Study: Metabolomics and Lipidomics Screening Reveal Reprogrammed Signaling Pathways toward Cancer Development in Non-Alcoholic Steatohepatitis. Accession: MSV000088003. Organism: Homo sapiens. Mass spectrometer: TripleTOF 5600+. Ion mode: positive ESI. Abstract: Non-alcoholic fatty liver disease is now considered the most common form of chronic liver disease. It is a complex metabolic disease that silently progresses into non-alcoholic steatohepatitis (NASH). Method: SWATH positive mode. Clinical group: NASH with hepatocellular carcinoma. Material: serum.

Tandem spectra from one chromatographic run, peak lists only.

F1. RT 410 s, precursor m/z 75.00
59.049:100 61.036:17 53.001:17 69.044:14 60.050:5 72.080:5 53.037:5 55.053:4 58.068:4 57.031:4 56.053:3 67.054:3 65.039:3 71.052:3 70.064:3 51.023:2 50.013:2

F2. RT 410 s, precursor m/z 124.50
118.085:100 114.088:45 58.065:37 59.049:32 73.063:19 65.038:19 70.064:18 77.037:16 59.071:16 121.026:12 122.096:11 79.053:11 93.054:11 119.086:11 115.092:10 55.053:10 81.070:10 91.054:10 58.028:10 72.079:10 67.054:8 100.074:7 121.089:7 108.082:7 80.051:7 115.047:7 69.071:7 107.070:7 56.050:6 57.035:6 84.042:6 93.030:6 96.078:6 78.032:5 92.037:5 116.066:5

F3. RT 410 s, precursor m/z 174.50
149.022:100 162.109:80 135.043:55 163.039:40 130.081:28 159.074:27 73.064:27 146.061:26 158.096:24 120.080:24 105.070:24 135.099:23 145.060:23 163.119:23 59.048:23 132.092:21 70.064:21 157.088:21 123.080:21 118.074:21 84.958:21 133.064:21 93.067:20 115.057:18 81.069:18 144.066:18 69.069:17 58.063:17 79.053:17 120.043:17 161.122:16 107.087:15 91.053:15 170.097:15 95.084:15 151.109:15

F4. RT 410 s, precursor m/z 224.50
205.160:100 149.024:63 207.113:47 220.186:39 188.073:37 136.077:31 146.062:27 209.148:27 120.082:26 206.161:24 177.056:23 177.125:22 165.056:22 143.075:22 93.071:22 159.066:20 121.066:20 118.068:19 117.063:19 211.142:19 129.064:17 145.104:17 201.116:17 221.187:16 219.172:15 203.143:15 173.086:15 205.096:15 203.052:14 175.033:14 195.128:14 221.088:14 77.039:13 128.059:13 141.003:13 147.072:13

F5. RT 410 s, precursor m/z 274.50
149.022:100 133.085:15 150.025:13 89.059:10 177.111:8 205.086:7 120.078:6 121.027:5 255.170:5 166.085:5 265.153:4 136.069:4 221.127:4 239.149:3 195.121:3 161.097:2 266.157:2 254.152:2 261.125:2 152.107:2 237.158:2

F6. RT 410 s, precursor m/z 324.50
321.129:100 305.156:75 283.175:59 290.185:44 133.085:42 297.154:40 163.095:37 207.123:35 251.146:35 89.059:28 319.133:26 284.174:21 131.070:21 209.098:19 195.122:18 317.129:18 191.010:18 103.037:17 239.147:17 87.043:16 177.112:15 265.129:14 306.163:14 175.033:11 301.129:11 253.127:11 307.111:11 316.173:11 315.140:11 322.134:10 175.095:10 320.136:10 314.174:10 191.091:9 250.917:9 311.134:9

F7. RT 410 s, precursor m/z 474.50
341.019:100 445.122:90 461.276:60 429.092:55 221.084:50 467.191:49 465.175:47 451.215:45 446.120:44 147.066:43 342.017:40 207.034:32 430.091:31 453.176:30 463.178:29 462.270:29 369.121:29 459.186:29 343.018:29 468.205:28 464.201:27 460.179:24 133.087:21 447.119:21 459.262:20 431.097:19 281.054:19 206.983:18 407.174:18 462.142:18 463.285:17 191.007:17 448.110:17 466.167:16 443.270:16 454.211:16

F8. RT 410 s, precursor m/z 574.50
561.266:100 559.251:72 562.271:28 556.292:27 505.302:20 417.211:19 555.234:19 563.263:18 560.265:18 557.294:16 571.230:16 543.240:15 572.345:15 555.286:15 565.259:15 569.223:14 557.225:14 389.176:13 553.243:13 566.298:12 405.156:12 206.982:12 506.309:11 556.237:10 560.306:9 426.245:9 409.215:8 503.293:8 521.296:8 191.007:7 552.209:7 558.226:7 554.256:6 418.223:6

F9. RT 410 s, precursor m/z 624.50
616.369:100 610.181:54 617.373:45 611.180:41 612.178:39 611.264:35 355.071:32 614.348:26 618.361:23 612.247:17 357.070:16 356.067:14 613.212:12 615.270:12 531.322:11 281.052:11 606.364:10 607.273:9 616.264:9 604.367:9 615.359:9 602.236:8 617.269:8 607.361:8 543.272:7 587.340:7 267.002:7 545.292:6 620.251:6 613.278:6 610.330:6 601.257:6 221.085:6 527.289:6 571.239:5 601.204:5

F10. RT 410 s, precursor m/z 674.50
656.360:100 672.333:79 654.335:72 657.355:41 655.343:41 670.337:38 658.386:21 429.094:20 616.361:18 671.320:17 653.350:15 669.365:15 617.351:14 662.380:13 250.918:13 206.983:12 652.325:12 667.373:11 663.342:11 651.307:10 668.351:9 666.307:9 661.275:9 666.372:9 221.085:8 638.355:8 657.281:8 355.074:8 668.300:8 659.258:8 660.328:8 431.090:8 430.086:7 658.265:7

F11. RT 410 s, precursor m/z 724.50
719.384:100 703.282:91 717.286:85 702.322:70 720.395:63 701.276:56 707.114:56 707.369:56 722.370:49 683.397:48 617.284:36 713.318:34 206.983:34 595.312:33 715.294:32 563.294:32 710.298:32 700.329:32 701.167:32 710.460:30 710.399:30 598.250:30 545.288:28 719.106:28 711.465:28 709.384:26

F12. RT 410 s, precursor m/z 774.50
752.437:100 765.419:99 766.410:91 595.301:87 206.982:86 755.369:78 753.416:75 758.212:73 759.242:73 772.375:71 751.432:65 760.234:63 770.216:61 281.033:58 693.275:58 771.352:56 770.343:50 759.412:50 761.215:50 543.288:47 764.346:45 767.457:45 768.400:43 753.370:40 750.370:40 769.472:38 751.285:38 769.359:35 751.366:35 764.204:33 767.405:33 759.196:33 573.324:33 763.379:30 750.426:30 521.099:29

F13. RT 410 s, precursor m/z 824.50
803.368:100 810.297:92 808.463:92 814.392:86 810.946:78 803.851:78 822.475:76 745.396:72 811.374:71 206.982:69 250.918:68 808.268:64 805.352:53 802.851:53 814.929:50 815.261:50 812.463:50 808.721:46 817.208:43 812.370:43 595.326:40 818.393:36 807.314:36 812.908:36 807.425:35 801.297:35 806.339:32 802.318:32 252.918:30 112.896:29

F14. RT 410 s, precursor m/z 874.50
869.432:100 206.982:94 852.407:92 861.515:89 250.912:80 862.273:62 860.457:62 868.422:62 862.508:61 859.503:54 617.302:52 691.218:49 819.379:47 853.915:41 854.278:41 863.263:34 872.394:34 866.411:34 853.531:34 852.310:34 774.445:33 865.532:31 862.212:31 702.398:31 872.899:27 870.597:27 869.331:27

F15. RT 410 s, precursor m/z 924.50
617.284:100 206.982:96 912.373:78 910.288:78 905.684:78 904.643:78 902.432:63 903.118:62 846.310:53 914.307:47 922.026:47 915.266:47 912.872:47 907.384:47 905.437:47 479.123:45 922.202:39 919.468:39 912.100:39 910.480:39 908.258:39 908.708:39 906.274:39 905.590:39 905.909:39 904.413:39 900.917:39 545.304:37 916.888:36 112.897:33

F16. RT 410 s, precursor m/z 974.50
972.585:100 958.420:59 951.428:54 951.766:52 918.389:48 963.415:39 958.810:39 956.764:39 951.634:39 206.986:38 250.920:37 969.487:35 966.842:35 951.105:34 511.090:32 967.514:30 960.435:30 972.625:25 675.102:25 971.361:25 957.433:25 112.897:24 971.449:20 967.773:20 967.114:20 965.955:20 966.069:20 962.394:20 958.246:20 958.114:20 570.989:15

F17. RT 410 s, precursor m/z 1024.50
1016.325:100 1009.547:100 1006.735:88 1006.081:88 1010.444:84 1006.521:72 1004.505:72 1002.313:66 1003.207:66 596.303:64 1022.461:56 250.915:56 1012.178:55 1001.397:55 206.984:53 852.302:51 1019.960:50 1020.471:45 1013.553:44 1011.711:44 1008.049:44 1002.496:44 988.630:44 937.013:43 933.351:43 114.891:36 1010.592:33 1008.286:33 1004.433:33 1002.653:33 527.054:32 916.417:32 884.835:31 868.278:31 760.787:29 545.297:24

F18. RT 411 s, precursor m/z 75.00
59.050:100 69.044:18 61.039:18 60.045:12 53.003:10 58.873:8 60.082:7 72.079:6 55.052:5 53.037:5 70.065:5 73.065:4 58.061:4 51.023:3 58.028:3 50.013:3 72.044:3 67.056:2

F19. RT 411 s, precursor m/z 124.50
118.085:100 58.065:89 59.048:84 114.088:66 73.063:41 55.053:40 65.038:39 70.065:37 107.070:34 79.054:33 69.069:29 91.054:28 77.038:26 121.029:24 59.073:22 57.031:19 67.054:19 93.060:18 56.048:17 83.061:17 106.064:16 66.043:16 72.079:15 122.095:15 55.017:15 92.050:15 51.021:15 108.050:14 78.036:14 103.052:14 81.069:13 109.075:12 85.072:12 109.007:11 84.045:10 122.030:10

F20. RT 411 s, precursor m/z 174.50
149.024:100 162.114:83 163.041:58 135.045:56 133.067:48 91.053:44 73.065:39 141.959:38 105.070:38 118.069:38 93.066:34 59.050:33 146.059:32 135.111:31 77.040:30 143.113:29 144.072:29 168.095:29 120.081:28 159.081:28 84.960:28 115.054:28 95.050:27 171.142:27 55.055:26 57.070:26 79.053:26 157.098:25 163.119:25 67.055:25 123.115:24 164.145:24 121.030:24 129.060:24 117.065:23 69.070:22

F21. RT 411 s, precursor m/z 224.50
205.158:100 149.023:71 188.070:47 159.062:35 220.178:30 146.059:29 120.080:29 118.065:27 136.075:27 207.112:24 214.088:23 217.105:23 209.149:22 93.070:21 129.069:21 219.174:20 117.061:20 133.095:20 165.053:19 177.124:18 121.065:18 175.031:18 119.084:17 144.083:17 145.099:17 206.164:15 91.054:15 155.069:15 85.028:15 143.078:15 69.071:15 108.081:14 173.083:14 222.109:14 111.116:14 191.007:14

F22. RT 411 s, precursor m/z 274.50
149.023:100 150.028:16 133.086:15 89.059:11 177.111:8 205.086:7 120.082:6 136.073:6 239.149:5 265.155:5 121.028:4 253.153:4 221.131:4 195.118:3 166.085:3 258.111:3 255.173:3 254.164:3 261.120:3 229.210:2 201.063:2 247.145:2 147.102:2 270.274:2 152.110:2 237.156:2 131.076:2 132.079:2 269.149:2

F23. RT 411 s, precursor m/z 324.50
321.133:100 305.158:65 283.175:59 290.186:49 297.155:46 207.123:42 163.097:42 89.060:41 133.086:38 195.122:27 251.151:25 284.177:22 239.151:22 191.008:21 265.136:20 131.071:20 319.135:19 177.112:19 322.139:19 308.198:17 103.040:16 209.100:14 175.034:14 317.129:14 303.136:13 87.045:13 291.185:12 306.166:12 221.116:11 315.137:11 314.095:11 261.131:11 175.095:10 304.172:10 59.049:10 121.089:10

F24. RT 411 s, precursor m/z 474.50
445.122:100 341.018:96 429.089:91 446.120:56 461.272:56 465.184:55 447.120:51 467.181:41 430.091:35 369.124:33 343.017:31 462.154:31 431.087:30 453.172:29 207.034:29 342.021:28 459.178:25 451.153:25 295.103:24 463.178:23 147.065:23 221.084:22 466.186:22 451.215:21 463.280:19 281.054:19 462.266:17 133.086:16 445.255:14 461.164:14 464.213:14 459.253:14 370.123:14 453.273:14 359.030:13 457.159:13

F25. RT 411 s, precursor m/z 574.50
561.271:100 559.265:89 556.291:35 562.279:34 555.225:31 560.253:30 557.281:24 505.311:21 569.237:20 571.253:19 572.339:19 553.252:14 389.181:14 563.267:12 565.267:11 405.152:11 566.290:11 570.211:10 557.232:10 417.214:10 506.309:9 560.335:9 565.206:8 250.918:8 543.257:8 206.980:8 191.009:8 558.279:7 521.318:7 555.308:7 564.282:7 320.156:7 557.189:7 568.212:6 551.211:6

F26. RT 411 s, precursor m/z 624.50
616.369:100 610.178:49 611.179:48 617.372:32 612.179:27 355.068:26 611.269:22 614.356:21 618.373:16 606.348:12 613.194:12 601.255:12 617.270:11 531.318:11 602.346:11 612.304:11 356.065:10 357.062:10 281.053:9 529.299:9 572.352:8 594.251:8 221.084:7 607.353:7 621.237:7 604.346:7 620.328:7 613.343:7 602.249:7 599.359:6 266.996:6 513.313:6 622.314:6 618.284:6 446.274:6 596.332:6

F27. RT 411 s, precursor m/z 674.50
654.335:100 656.364:80 672.334:71 670.324:45 655.344:37 657.369:34 429.091:25 616.365:23 671.374:18 658.377:16 653.373:16 250.917:14 658.409:13 659.400:11 660.385:11 671.240:11 669.344:10 665.378:10 667.368:9 617.362:9 659.290:9 638.356:9 206.979:9 670.386:8 662.376:8 191.009:8 663.334:8 663.394:8 668.321:8 652.332:7 652.276:7 523.027:7 666.395:6 662.286:6 660.317:6

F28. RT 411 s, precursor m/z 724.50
719.385:100 710.263:41 702.316:34 706.431:32 717.431:31 719.293:30 718.291:29 711.264:27 712.298:27 549.293:25 545.293:23 703.281:23 701.262:22 702.424:22 528.286:22 617.287:22 720.404:22 701.414:21 716.861:21 712.478:21 713.351:20 618.277:19 720.320:19 721.391:19 722.365:19 250.918:18 706.123:18 704.278:18 687.306:18 527.296:18 714.374:18 638.366:17 703.335:17 717.353:17 561.276:16 711.444:16

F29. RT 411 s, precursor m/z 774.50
758.221:100 759.222:82 766.428:74 765.407:68 755.430:62 753.442:61 761.298:59 757.334:50 764.205:49 758.354:48 764.428:47 760.222:47 769.319:43 573.317:42 767.420:41 756.510:39 770.498:39 771.330:38 750.435:38 751.410:38 740.420:37 768.428:37 206.982:37 756.304:35 751.477:35 770.189:34 765.242:34 770.390:33 763.340:32 771.424:30 281.053:29 771.174:28 756.356:28 769.488:27 770.265:26

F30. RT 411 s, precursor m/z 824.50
803.398:100 814.422:97 815.391:94 811.434:75 595.307:67 822.381:67 250.914:62 811.330:59 206.980:55 807.321:52 611.319:51 633.249:46 817.358:45 813.262:45 807.244:44 800.705:44 656.369:44 809.423:41 818.450:37 811.724:37 810.470:37 527.291:36 814.905:34 813.386:34 808.448:34

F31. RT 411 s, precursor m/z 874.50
854.877:100 868.399:98 850.308:74 862.520:70 250.918:54 206.983:53 852.355:52 852.438:52 862.232:48 864.500:45 869.416:40 853.143:38 853.467:35 511.075:31 861.521:30 855.360:30 112.897:29 778.345:28 208.992:26 867.317:25 862.333:25 814.418:24 545.324:24 870.400:23 114.894:22 657.376:22 617.272:21 191.006:20 869.206:20 867.092:20 865.480:20 863.553:20 861.322:20 859.410:20 859.035:20 857.438:20

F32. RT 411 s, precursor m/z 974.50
972.604:100 966.508:99 958.434:99 250.915:85 960.844:83 206.983:82 959.057:77 953.421:76 951.433:76 784.579:69 955.201:66 656.366:63 951.773:60 972.735:55 964.595:55 634.275:54 633.261:53 617.248:53 971.309:44 971.511:44 958.227:44 967.808:44 965.990:44 958.149:44

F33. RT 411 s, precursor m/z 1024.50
1006.496:100 1015.654:85 1002.767:77 1008.617:69 1015.483:62 1013.549:62 1016.344:58 1021.310:54 1014.084:54 1019.474:47 1007.399:46 1021.143:46 1018.393:46 1013.084:46 1002.903:46 1001.812:46 1013.249:42 1006.094:39 1021.617:39 1010.491:39 1020.133:39 1013.301:38 1013.427:38 1009.565:38 1004.680:38 992.514:38 1016.278:35 1008.123:35 1001.251:35 206.977:31

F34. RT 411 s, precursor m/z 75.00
59.050:100 61.039:15 53.002:12 69.046:10 72.081:8 60.049:7 53.038:6 60.079:6 65.037:4 70.066:3 67.056:3 58.069:3 55.052:2 60.986:2 55.018:2

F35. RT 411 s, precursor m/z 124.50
58.067:100 118.088:99 114.093:87 59.050:63 65.039:44 73.064:33 77.039:28 69.071:28 55.055:28 121.032:27 70.067:27 72.081:26 91.052:25 59.074:25 79.055:25 66.044:17 67.054:17 84.046:16 108.083:16 120.086:15 122.097:15 86.096:14 101.069:13 116.074:13 81.070:13 106.066:12 103.056:12 109.011:12 89.062:11 83.060:10 119.089:10 107.069:10 83.086:10 53.039:9 56.050:9 57.056:9

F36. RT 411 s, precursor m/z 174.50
149.023:100 162.113:90 163.039:80 93.063:56 105.070:47 135.045:41 157.088:39 91.054:38 149.115:37 135.096:37 72.045:35 77.039:34 115.054:33 73.066:32 118.067:31 130.070:31 133.063:31 146.065:29 69.071:28 158.099:27 95.086:27 172.108:26 152.145:25 84.080:25 156.082:25 151.116:24 121.092:23 143.081:23 120.081:23 121.065:23 59.050:22 143.113:21 79.053:21 107.051:21 131.084:20 159.070:20

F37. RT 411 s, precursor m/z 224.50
205.157:100 149.023:88 188.067:80 146.059:61 118.063:35 120.080:35 220.180:35 159.065:33 207.114:29 165.054:27 129.069:26 136.074:25 177.054:25 145.100:24 222.112:23 93.069:22 219.176:20 133.097:20 189.075:19 115.055:18 143.075:18 144.079:18 206.160:17 176.034:17 117.066:17 77.039:17 119.084:17 177.128:16 91.055:16 217.105:16 69.070:16 147.062:15 175.034:15 191.176:15 121.029:15 130.075:14

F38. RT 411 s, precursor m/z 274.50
149.024:100 150.028:13 133.086:9 89.059:7 120.082:7 177.109:6 205.087:6 121.030:4 239.151:4 265.149:4 253.155:4 258.109:4 270.280:3 237.158:3 197.095:3 136.077:3 166.087:3 152.108:3 161.101:3 251.195:2 261.119:2 207.109:2 175.111:2 57.070:2 221.138:2 195.119:2 206.980:2 264.168:2

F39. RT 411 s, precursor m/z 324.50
321.130:100 305.156:55 283.172:50 163.094:40 290.185:35 133.085:32 251.146:27 297.151:27 207.120:27 89.058:26 308.194:26 131.070:19 319.132:19 322.132:17 239.146:16 317.147:14 309.200:14 177.112:14 265.131:13 195.121:13 253.133:12 284.174:11 291.186:11 121.084:11 209.103:11 103.038:10 303.090:10 314.180:10 175.096:10 311.135:9 191.007:9 191.091:9 322.170:8 301.135:8 175.032:8 305.094:8

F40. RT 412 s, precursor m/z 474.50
445.120:100 429.090:60 341.017:52 461.277:42 451.217:38 465.176:38 467.188:35 446.120:32 453.178:30 447.119:28 369.124:26 455.189:25 462.271:24 459.174:23 295.103:21 463.173:20 443.260:20 221.086:19 431.088:19 462.155:18 430.093:17 370.125:17 342.016:16 427.225:16 464.223:15 147.065:15 463.293:14 469.205:13 459.260:13 206.982:12 343.014:12 457.263:12 471.257:11 397.212:10 468.193:10
